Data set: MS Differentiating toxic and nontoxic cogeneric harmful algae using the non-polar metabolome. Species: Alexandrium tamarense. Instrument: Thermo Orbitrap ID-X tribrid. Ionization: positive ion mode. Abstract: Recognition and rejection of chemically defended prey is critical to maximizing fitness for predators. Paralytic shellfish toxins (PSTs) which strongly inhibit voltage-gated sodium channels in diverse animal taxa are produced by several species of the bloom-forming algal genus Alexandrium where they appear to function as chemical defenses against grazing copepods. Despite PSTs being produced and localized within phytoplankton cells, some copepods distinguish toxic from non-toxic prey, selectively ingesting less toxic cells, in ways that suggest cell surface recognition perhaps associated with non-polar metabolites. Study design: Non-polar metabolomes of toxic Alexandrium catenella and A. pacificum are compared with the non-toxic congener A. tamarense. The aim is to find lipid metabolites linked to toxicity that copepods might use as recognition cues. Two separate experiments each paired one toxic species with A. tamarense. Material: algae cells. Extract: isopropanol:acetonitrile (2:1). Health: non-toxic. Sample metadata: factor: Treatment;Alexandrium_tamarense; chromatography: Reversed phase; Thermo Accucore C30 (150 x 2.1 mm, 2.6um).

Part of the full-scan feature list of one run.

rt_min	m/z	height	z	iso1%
6.13	669.687	5.9e5	1	47
6.13	683.570	4.6e5	1	47
6.14	590.548	2.2e6	1	37
6.14	655.671	9.3e5	1	40
6.14	613.624	4.5e5	1	42
6.15	646.577	1.0e6	1	48
6.15	774.709	7.5e5	1	50
6.15	709.586	7.5e5	1	50
6.15	732.662	5.5e5	1	62
6.15	661.588	5.4e5	1	44
6.16	788.724	3.4e5	1	59
6.17	687.604	1.3e6	1	51
6.18	666.687	1.5e6	1	48
6.18	652.672	1.3e6	-	-
6.18	610.625	7.7e5	1	41
6.18	820.607	6.5e5	1	53
6.18	1535.138	3.7e5	1	87
6.18	891.527	1.6e6	1	66
6.18	1475.082	3.9e5	1	107
6.19	565.567	3.3e6	1	41
6.19	1934.151	2.4e6	1	149
6.19	1057.549	4.8e5	1	79
6.19	1874.093	3.5e5	1	164
6.19	1956.134	3.4e5	1	141
6.20	907.522	3.2e6	1	75
6.20	1082.715	6.1e5	1	72
6.20	653.675	5.0e5	1	31
6.20	1432.832	4.2e5	1	95
6.20	1404.914	4.2e5	1	82
6.20	1040.669	3.6e5	1	87
6.21	636.556	4.9e5	1	43
6.22	566.514	4.4e5	1	43
6.22	950.687	3.6e5	1	70
6.22	952.724	3.4e5	1	45
6.22	760.609	3.4e5	1	43
6.22	549.488	3.4e5	-	-
6.23	830.687	4.8e5	1	42
6.23	882.551	4.5e5	1	67
6.23	1116.771	4.4e5	1	99
6.23	594.546	4.1e5	1	34
